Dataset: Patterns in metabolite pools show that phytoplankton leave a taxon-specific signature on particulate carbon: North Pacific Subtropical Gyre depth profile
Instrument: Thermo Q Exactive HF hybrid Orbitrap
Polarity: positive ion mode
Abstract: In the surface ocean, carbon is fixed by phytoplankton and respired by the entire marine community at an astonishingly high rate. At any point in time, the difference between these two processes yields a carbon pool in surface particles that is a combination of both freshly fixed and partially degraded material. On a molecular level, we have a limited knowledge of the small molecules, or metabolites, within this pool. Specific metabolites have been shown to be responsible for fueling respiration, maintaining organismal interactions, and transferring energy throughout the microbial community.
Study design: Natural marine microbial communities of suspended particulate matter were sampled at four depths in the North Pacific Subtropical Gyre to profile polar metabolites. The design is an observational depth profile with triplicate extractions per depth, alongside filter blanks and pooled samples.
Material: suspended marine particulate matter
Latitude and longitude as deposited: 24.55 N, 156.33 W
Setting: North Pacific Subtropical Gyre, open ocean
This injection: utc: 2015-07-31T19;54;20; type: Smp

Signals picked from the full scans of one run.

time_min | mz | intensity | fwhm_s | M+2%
9.05 | 307.227 | 1.7e5 | 3 | -
9.05 | 325.238 | 7.0e4 | 2 | -
9.05 | 131.035 | 6.0e4 | 2 | -
9.06 | 230.248 | 6.1e4 | 4 | -
9.06 | 216.096 | 5.2e4 | 10 | -
9.07 | 417.228 | 5.1e4 | 3 | -
9.08 | 227.201 | 3.1e5 | 3 | -
9.08 | 156.991 | 1.3e5 | 4 | -
9.08 | 327.008 | 1.2e5 | 3 | -
9.08 | 444.260 | 8.7e4 | 3 | -
9.08 | 131.035 | 5.6e4 | 2 | -
9.08 | 229.216 | 5.0e4 | 3 | -
9.09 | 329.005 | 1.2e5 | 3 | -
9.09 | 209.154 | 8.3e4 | 3 | -
9.09 | 205.123 | 7.7e4 | 3 | -
9.10 | 249.149 | 6.4e5 | 3 | -
9.10 | 231.138 | 2.5e5 | 3 | -
9.10 | 213.128 | 6.0e4 | 3 | -
9.10 | 343.227 | 6.4e4 | 6 | -
9.10 | 272.222 | 6.2e4 | 3 | -
9.10 | 347.186 | 5.6e4 | 4 | -
9.11 | 131.035 | 5.8e4 | 2 | -
9.12 | 153.993 | 3.4e5 | 461 | -
9.12 | 376.260 | 2.0e5 | 3 | -
9.12 | 393.286 | 1.7e5 | 2 | -
9.12 | 421.318 | 1.1e5 | 3 | -
9.13 | 315.196 | 2.9e5 | 5 | -
9.13 | 351.217 | 1.5e5 | 3 | -
9.13 | 396.275 | 1.3e5 | 3 | -
9.13 | 156.991 | 1.3e5 | 3 | -
9.13 | 368.243 | 1.3e5 | 3 | -
9.13 | 498.328 | 9.7e4 | 4 | -
9.13 | 141.047 | 9.3e4 | 3 | -
9.13 | 167.107 | 7.8e4 | 3 | -
9.13 | 305.211 | 6.6e4 | 3 | -
9.13 | 378.264 | 6.2e4 | 6 | -
9.13 | 373.200 | 6.2e4 | 4 | -
9.14 | 127.039 | 1.3e5 | 2 | -
9.14 | 325.237 | 6.2e4 | 3 | -
9.16 | 111.021 | 3.1e5 | 125 | -
9.17 | 287.164 | 5.2e4 | 3 | -
9.17 | 297.206 | 4.7e5 | 3 | -
9.17 | 279.196 | 2.3e5 | 3 | -
9.17 | 342.264 | 1.6e5 | 3 | -
9.17 | 263.164 | 1.6e5 | 3 | -
9.17 | 319.188 | 8.2e4 | 3 | -
9.17 | 337.237 | 7.5e4 | 3 | -
9.17 | 245.154 | 5.9e4 | 3 | -
9.19 | 376.249 | 3.6e5 | 3 | -
9.19 | 337.199 | 2.2e5 | 3 | -
9.19 | 353.173 | 1.9e5 | 3 | -
9.19 | 313.180 | 8.3e4 | 4 | -
9.20 | 325.216 | 7.0e4 | 4 | -
9.20 | 131.035 | 6.0e4 | 5 | -
9.21 | 289.176 | 6.1e4 | 3 | -
9.21 | 371.222 | 5.0e4 | 3 | -
9.21 | 417.228 | 1.5e5 | 3 | -
9.22 | 249.185 | 3.6e5 | 3 | -
9.22 | 127.039 | 2.4e5 | 1 | -
9.22 | 156.991 | 1.4e5 | 5 | -
9.22 | 141.047 | 1.1e5 | 1 | -
9.22 | 126.055 | 6.2e4 | 3 | -
9.22 | 143.034 | 5.4e4 | 8 | -
9.23 | 321.243 | 2.1e5 | 3 | -
9.24 | 299.201 | 2.7e5 | 6 | -
9.24 | 418.245 | 9.0e4 | 3 | -
9.24 | 357.204 | 7.0e4 | 6 | -
9.24 | 131.035 | 5.1e4 | 3 | -
9.25 | 94.546 | 7.1e4 | 19 | -
9.25 | 444.261 | 6.2e4 | 4 | -
9.25 | 95.050 | 2.3e5 | 13 | -
9.25 | 380.280 | 8.1e4 | 5 | -
9.25 | 352.249 | 7.4e4 | 7 | -
9.25 | 183.989 | 6.3e4 | 149 | -
9.27 | 466.245 | 3.4e5 | 4 | 9
9.27 | 127.039 | 1.6e5 | 3 | -
9.27 | 94.546 | 7.3e4 | 5 | -
9.27 | 316.199 | 5.2e4 | 4 | -
9.27 | 318.215 | 5.1e4 | 6 | -
9.28 | 186.185 | 2.0e5 | 3 | -
9.28 | 156.991 | 1.3e5 | 4 | -
9.29 | 351.217 | 1.7e5 | 3 | -
9.29 | 231.116 | 6.8e4 | 1 | -
9.29 | 368.244 | 6.1e4 | 3 | -
9.29 | 180.159 | 6.0e4 | 3 | -
9.29 | 131.035 | 5.6e4 | 3 | -
9.29 | 378.264 | 5.4e4 | 5 | -
9.30 | 333.206 | 6.0e5 | 3 | -
9.30 | 285.206 | 1.9e5 | 3 | 13
9.30 | 307.188 | 8.7e4 | 3 | -
9.30 | 358.151 | 8.7e4 | 3 | -
9.30 | 330.264 | 8.5e4 | 3 | -
9.30 | 302.233 | 7.4e4 | 3 | -
9.30 | 267.196 | 5.3e4 | 3 | -
9.32 | 94.546 | 6.6e4 | 6 | -
9.32 | 245.154 | 5.9e4 | 4 | -
9.33 | 384.311 | 1.2e5 | 3 | -
9.33 | 361.235 | 7.7e4 | 3 | -
9.33 | 292.203 | 6.0e4 | 3 | -
9.34 | 321.243 | 7.2e5 | 3 | -
9.34 | 303.232 | 9.0e4 | 4 | -
9.35 | 419.243 | 5.5e5 | 3 | 3
9.35 | 436.270 | 1.8e5 | 3 | -
9.35 | 401.233 | 1.2e5 | 3 | -
9.35 | 227.201 | 7.5e4 | 3 | -
9.35 | 290.638 | 7.1e4 | 3 | -
9.35 | 137.096 | 6.0e4 | 4 | -
9.35 | 193.123 | 5.9e4 | 4 | -
9.35 | 441.225 | 5.6e4 | 3 | -
9.37 | 299.201 | 4.7e5 | 3 | -
9.37 | 273.185 | 2.4e5 | 3 | -
9.37 | 357.204 | 1.1e5 | 3 | -
9.37 | 396.957 | 1.0e5 | 3 | -
9.37 | 341.230 | 6.4e4 | 3 | -
9.37 | 95.050 | 1.6e5 | 2 | -
9.37 | 127.039 | 1.5e5 | 1 | -
9.37 | 141.047 | 1.1e5 | 1 | -
9.38 | 307.227 | 1.0e5 | 3 | -
9.38 | 243.196 | 8.4e4 | 3 | -
9.40 | 131.035 | 6.1e4 | 2 | -
9.40 | 307.191 | 5.4e4 | 7 | -
9.41 | 466.245 | 2.7e5 | 5 | 10
9.41 | 216.097 | 5.4e4 | 27 | -
9.41 | 94.546 | 8.2e4 | 4 | -
9.43 | 315.196 | 3.1e5 | 3 | -
9.43 | 95.050 | 2.1e5 | 3 | -
9.43 | 325.216 | 1.6e5 | 4 | -
9.43 | 355.188 | 1.1e5 | 3 | -
9.43 | 116.053 | 9.5e4 | 3 | -
9.43 | 378.264 | 9.2e4 | 4 | -
9.43 | 227.107 | 6.3e4 | 2 | -
9.43 | 156.991 | 1.4e5 | 4 | -
9.44 | 335.222 | 1.6e5 | 3 | -
9.44 | 343.227 | 8.1e4 | 4 | -
9.44 | 131.035 | 6.0e4 | 3 | -
9.44 | 177.128 | 5.9e4 | 3 | -
9.44 | 141.047 | 5.8e4 | 3 | -
9.44 | 287.162 | 5.5e4 | 3 | -
9.44 | 271.188 | 5.5e4 | 3 | -
9.44 | 265.180 | 2.7e5 | 3 | -
9.44 | 247.170 | 1.1e5 | 3 | -
9.44 | 301.180 | 5.4e4 | 3 | -
9.46 | 288.290 | 8.6e4 | 3 | -
9.47 | 331.191 | 9.9e4 | 4 | -
9.48 | 290.639 | 4.0e5 | 3 | -
9.48 | 355.227 | 3.8e5 | 3 | -
9.48 | 401.233 | 1.8e5 | 3 | -
9.48 | 327.232 | 1.8e5 | 2 | -
9.48 | 298.625 | 1.7e5 | 2 | -
9.48 | 442.259 | 1.2e5 | 3 | -
9.48 | 373.238 | 1.0e5 | 3 | -
9.48 | 311.152 | 8.8e4 | 2 | -
9.48 | 278.111 | 5.9e4 | 3 | -
9.49 | 321.243 | 7.4e5 | 3 | -
9.49 | 384.311 | 1.6e5 | 3 | -
9.49 | 303.232 | 1.7e5 | 3 | -
9.49 | 156.991 | 1.2e5 | 2 | -
9.49 | 361.236 | 7.6e4 | 5 | -
9.50 | 279.196 | 5.2e4 | 3 | -
9.51 | 131.035 | 5.9e4 | 4 | -
9.52 | 380.280 | 9.8e4 | 4 | -
9.52 | 419.243 | 2.9e5 | 3 | -
9.52 | 309.206 | 2.8e5 | 3 | -
9.52 | 358.238 | 2.5e5 | 3 | -
9.52 | 275.201 | 1.1e5 | 3 | -
9.52 | 251.201 | 5.2e4 | 4 | -
9.53 | 219.109 | 1.2e5 | 3 | -
9.53 | 341.230 | 8.8e4 | 3 | -
9.54 | 335.222 | 1.9e5 | 4 | -
9.54 | 417.228 | 5.7e4 | 3 | -
9.56 | 333.206 | 2.0e5 | 3 | -
9.57 | 131.035 | 5.7e4 | 2 | -
9.59 | 466.245 | 1.5e5 | 3 | -
9.59 | 297.243 | 5.4e4 | 4 | -
9.59 | 319.227 | 5.5e4 | 6 | -
9.59 | 352.306 | 5.2e4 | 8 | -
9.60 | 136.062 | 5.6e5 | 3 | -
9.60 | 419.243 | 3.0e5 | 3 | -
9.60 | 436.270 | 2.0e5 | 3 | -
9.60 | 401.233 | 1.2e5 | 3 | -
9.60 | 127.039 | 1.2e5 | 3 | -
9.60 | 288.290 | 1.2e5 | 3 | -
9.60 | 141.047 | 1.1e5 | 2 | -
9.60 | 290.639 | 1.0e5 | 3 | -
9.60 | 373.238 | 8.2e4 | 3 | -
9.60 | 131.035 | 5.1e4 | 2 | -
9.62 | 331.191 | 7.3e4 | 5 | -
9.62 | 380.280 | 6.7e4 | 4 | -
9.62 | 156.991 | 1.3e5 | 6 | -
9.62 | 352.249 | 7.6e4 | 3 | -
9.62 | 556.370 | 5.1e4 | 5 | -
9.62 | 227.201 | 5.1e4 | 5 | -
9.63 | 255.196 | 5.9e4 | 3 | -
9.66 | 95.050 | 1.6e5 | 16 | -
9.67 | 293.211 | 7.2e5 | 3 | -
9.67 | 315.196 | 7.9e4 | 4 | -
9.67 | 250.130 | 6.8e4 | 3 | -
9.68 | 273.185 | 3.7e5 | 3 | -
9.70 | 305.192 | 5.8e4 | 230 | -
9.71 | 109.522 | 7.0e5 | 456 | -
9.72 | 95.050 | 1.1e5 | 2 | -
9.72 | 341.211 | 1.0e5 | 3 | -
9.72 | 357.204 | 5.4e4 | 3 | -
9.72 | 156.991 | 1.3e5 | 5 | -
9.72 | 311.222 | 1.1e5 | 3 | -
9.72 | 335.222 | 9.4e4 | 4 | -
9.73 | 321.131 | 1.5e5 | 3 | -
9.73 | 149.060 | 8.9e4 | 3 | -
9.73 | 337.105 | 7.6e4 | 3 | -
9.73 | 131.035 | 6.9e4 | 7 | -
9.73 | 94.546 | 8.1e4 | 10 | -
9.74 | 415.248 | 5.9e4 | 3 | -
9.75 | 188.564 | 9.2e4 | 15 | -
9.75 | 95.050 | 1.2e5 | 2 | -
9.77 | 333.206 | 6.6e4 | 7 | -
9.78 | 293.211 | 6.8e5 | 3 | -
9.78 | 267.172 | 2.7e5 | 3 | -
9.78 | 156.991 | 1.3e5 | 15 | -
9.78 | 140.011 | 1.2e5 | 4 | -
9.78 | 275.164 | 6.5e5 | 3 | -
9.78 | 257.154 | 3.5e5 | 3 | -
9.78 | 98.985 | 1.9e5 | 5 | -
9.78 | 231.138 | 9.4e4 | 3 | -
9.78 | 281.173 | 5.4e4 | 2 | -
9.78 | 239.143 | 5.3e4 | 3 | -
9.78 | 474.211 | 5.0e4 | 4 | -
9.80 | 95.050 | 1.6e5 | 4 | -
9.80 | 366.173 | 6.2e4 | 2 | -
9.80 | 348.162 | 5.9e4 | 2 | -
9.80 | 350.201 | 5.3e4 | 2 | -
9.81 | 249.185 | 1.2e5 | 4 | -
9.81 | 313.235 | 5.3e4 | 3 | -
9.82 | 308.280 | 5.1e4 | 3 | -
9.83 | 267.196 | 2.2e5 | 4 | -
9.83 | 123.049 | 7.1e5 | 408 | -
9.83 | 275.201 | 3.3e5 | 5 | -
9.83 | 141.047 | 1.3e5 | 3 | -
9.84 | 127.039 | 1.2e5 | 3 | -
9.84 | 94.547 | 8.7e4 | 12 | -
9.84 | 131.035 | 6.7e4 | 3 | -
9.84 | 127.050 | 5.1e4 | 4 | -
9.84 | 341.211 | 5.1e4 | 4 | -
9.84 | 359.222 | 5.1e4 | 3 | -
9.85 | 289.180 | 3.2e5 | 3 | -
9.85 | 271.169 | 7.5e4 | 3 | -
9.85 | 334.238 | 6.2e4 | 3 | -
9.87 | 95.050 | 1.1e5 | 4 | -
9.87 | 267.172 | 1.8e5 | 3 | -
9.87 | 492.261 | 5.5e4 | 4 | -
9.89 | 188.564 | 9.1e4 | 8 | -
9.89 | 200.201 | 1.0e5 | 4 | -
9.91 | 131.035 | 6.3e4 | 3 | -
9.91 | 337.238 | 5.4e4 | 15 | -
9.92 | 123.046 | 1.3e5 | 126 | -
9.92 | 141.047 | 8.1e4 | 2 | -
9.92 | 333.206 | 3.1e5 | 3 | -
9.92 | 95.050 | 1.1e5 | 3 | -
9.92 | 378.264 | 9.7e4 | 3 | -
9.92 | 355.188 | 6.1e4 | 3 | -
9.94 | 94.546 | 8.5e4 | 9 | -
9.96 | 295.191 | 6.2e5 | 3 | -
9.96 | 199.988 | 5.8e5 | 17 | -
9.96 | 372.275 | 3.1e5 | 3 | -
9.96 | 327.217 | 1.4e5 | 3 | -
9.96 | 350.182 | 1.4e5 | 3 | 10
9.96 | 349.199 | 1.3e5 | 3 | -
9.96 | 277.180 | 3.2e5 | 3 | -
9.97 | 315.196 | 2.0e5 | 6 | -
9.97 | 274.036 | 6.9e4 | 5 | -
9.97 | 123.545 | 5.4e4 | 220 | -
9.99 | 299.201 | 5.1e4 | 3 | -
9.99 | 127.039 | 1.2e5 | 1 | -
9.99 | 141.047 | 7.7e4 | 3 | -
10.00 | 95.050 | 1.2e5 | 3 | -
10.00 | 94.547 | 8.6e4 | 7 | -
10.00 | 131.035 | 7.7e4 | 7 | -
10.02 | 95.050 | 1.3e5 | 2 | -
10.02 | 231.116 | 5.9e4 | 2 | -
10.02 | 291.196 | 2.8e5 | 3 | -
10.02 | 156.991 | 1.3e5 | 8 | -
10.02 | 273.185 | 8.5e4 | 3 | -
10.02 | 313.178 | 6.0e4 | 3 | -
10.04 | 401.233 | 7.3e4 | 4 | -
10.04 | 614.412 | 5.1e4 | 5 | -
10.04 | 109.023 | 4.8e5 | 477 | -
10.04 | 433.259 | 3.2e5 | 3 | 4
10.05 | 188.564 | 9.0e4 | 18 | -
10.05 | 131.035 | 6.1e4 | 2 | -
10.06 | 216.096 | 5.7e4 | 25 | -
10.07 | 464.229 | 9.6e4 | 3 | -
10.07 | 94.546 | 1.1e5 | 5 | -
10.08 | 138.996 | 7.2e4 | 458 | -
10.08 | 333.206 | 1.3e5 | 4 | -
10.09 | 301.216 | 5.5e4 | 3 | -
10.10 | 215.623 | 7.6e5 | 3 | -
10.10 | 314.269 | 3.8e5 | 3 | -
10.10 | 364.157 | 2.0e5 | 3 | -
10.10 | 543.424 | 1.8e5 | 2 | -
10.10 | 348.185 | 1.3e5 | 3 | -
10.10 | 316.246 | 1.2e5 | 3 | -
10.10 | 187.121 | 7.3e4 | 3 | -
10.10 | 141.127 | 7.3e4 | 3 | -
10.10 | 205.195 | 7.1e4 | 3 | -
10.10 | 312.253 | 6.7e4 | 3 | -
10.10 | 233.190 | 5.1e4 | 3 | -
10.10 | 195.109 | 3.5e5 | 3 | -
10.10 | 203.096 | 2.3e5 | 3 | -
10.10 | 274.218 | 5.4e4 | 3 | -
10.11 | 95.050 | 1.5e5 | 5 | -
10.11 | 131.035 | 7.4e4 | 3 | -
10.12 | 199.988 | 5.0e5 | 3 | -
10.13 | 255.232 | 5.0e4 | 6 | -
10.13 | 316.140 | 1.2e5 | 3 | -
10.14 | 349.274 | 5.3e4 | 3 | -
10.15 | 156.991 | 1.1e5 | 2 | -
10.16 | 398.227 | 5.3e4 | 3 | -
10.16 | 110.522 | 6.4e5 | 500 | -
10.16 | 194.022 | 8.0e4 | 342 | -
10.16 | 259.165 | 6.6e4 | 3 | -
10.17 | 199.988 | 5.1e5 | 5 | -
10.17 | 95.050 | 1.2e5 | 5 | -
10.18 | 291.196 | 1.1e5 | 4 | -
10.19 | 313.238 | 6.3e4 | 3 | -
10.19 | 330.264 | 6.0e4 | 3 | -
10.19 | 347.220 | 7.5e5 | 3 | -
10.19 | 289.216 | 3.4e5 | 3 | -
10.19 | 331.246 | 2.7e5 | 3 | -
10.19 | 214.253 | 8.0e4 | 3 | -
10.19 | 261.221 | 7.4e4 | 3 | -
10.19 | 368.280 | 5.0e4 | 3 | -
10.20 | 223.122 | 1.6e5 | 3 | -
10.21 | 195.020 | 1.2e5 | 355 | -
10.23 | 277.180 | 3.5e5 | 3 | -
10.23 | 221.117 | 7.1e4 | 3 | -
10.23 | 335.222 | 6.1e4 | 3 | -
10.24 | 199.988 | 4.9e5 | 3 | -
10.24 | 156.991 | 1.2e5 | 3 | -
10.25 | 433.259 | 1.7e5 | 3 | -
10.25 | 95.050 | 9.6e4 | 3 | -
10.25 | 131.035 | 7.7e4 | 10 | -
10.26 | 301.216 | 9.8e4 | 3 | -
10.27 | 156.991 | 1.2e5 | 16 | -
10.27 | 95.050 | 9.9e4 | 2 | -
10.28 | 399.251 | 3.0e5 | 3 | -
10.28 | 147.031 | 6.9e4 | 331 | -
10.29 | 94.546 | 9.3e4 | 17 | -
10.29 | 316.140 | 7.7e4 | 3 | -
10.30 | 297.058 | 1.4e5 | 3 | 18
10.30 | 116.053 | 6.8e4 | 4 | -
10.30 | 327.251 | 1.8e5 | 3 | -
10.30 | 322.296 | 1.7e5 | 3 | -
10.30 | 305.269 | 1.6e5 | 3 | -
10.30 | 311.277 | 7.2e4 | 3 | -
10.30 | 131.035 | 6.4e4 | 1 | -
10.30 | 267.251 | 5.9e4 | 3 | -
10.31 | 307.227 | 6.2e5 | 3 | -
10.31 | 261.243 | 1.6e5 | 3 | -
10.31 | 95.050 | 9.3e4 | 1 | -
10.31 | 283.225 | 9.1e4 | 3 | -
10.34 | 349.163 | 9.5e4 | 3 | -
10.34 | 163.076 | 7.6e4 | 3 | -
10.37 | 301.216 | 1.3e5 | 3 | -
10.37 | 293.175 | 9.6e4 | 3 | -
10.38 | 293.211 | 1.1e5 | 5 | -
10.38 | 188.564 | 9.5e4 | 35 | -
10.39 | 95.050 | 1.1e5 | 10 | -
10.39 | 94.546 | 8.8e4 | 11 | -
10.39 | 672.454 | 5.5e4 | 4 | -
10.40 | 194.118 | 4.6e5 | 689 | -
10.40 | 199.988 | 5.0e5 | 3 | -
10.41 | 306.156 | 1.4e5 | 3 | -
10.42 | 271.227 | 1.4e5 | 6 | -
10.42 | 130.522 | 9.6e4 | 347 | -
10.42 | 216.096 | 5.2e4 | 11 | -
10.43 | 199.988 | 5.0e5 | 5 | -
10.43 | 110.521 | 1.8e5 | 434 | -
10.44 | 131.035 | 7.7e4 | 14 | -
10.44 | 219.174 | 2.4e5 | 4 | -
10.45 | 364.248 | 1.0e5 | 5 | -
10.45 | 249.185 | 3.2e5 | 3 | -
10.48 | 235.169 | 7.2e5 | 4 | -
10.48 | 94.546 | 8.9e4 | 14 | -
10.49 | 141.047 | 6.1e4 | 2 | -
10.52 | 199.988 | 4.5e5 | 2 | -
10.53 | 317.212 | 3.3e5 | 3 | -
10.53 | 110.519 | 1.1e5 | 402 | -
10.53 | 299.201 | 7.8e4 | 3 | -
10.55 | 327.078 | 2.7e5 | 3 | -
10.55 | 336.275 | 5.0e4 | 7 | -
10.56 | 156.991 | 1.1e5 | 6 | -
10.56 | 94.547 | 8.4e4 | 11 | -
10.60 | 123.046 | 1.1e5 | 22 | -
10.60 | 269.248 | 9.7e4 | 4 | -
10.60 | 95.050 | 9.6e4 | 3 | -
10.61 | 199.988 | 4.5e5 | 7 | -
10.63 | 131.035 | 7.5e4 | 8 | -
10.64 | 95.050 | 1.0e5 | 3 | -
10.64 | 317.211 | 6.4e4 | 3 | -
10.64 | 216.096 | 5.0e4 | 18 | -
10.66 | 349.163 | 5.9e5 | 7 | 3
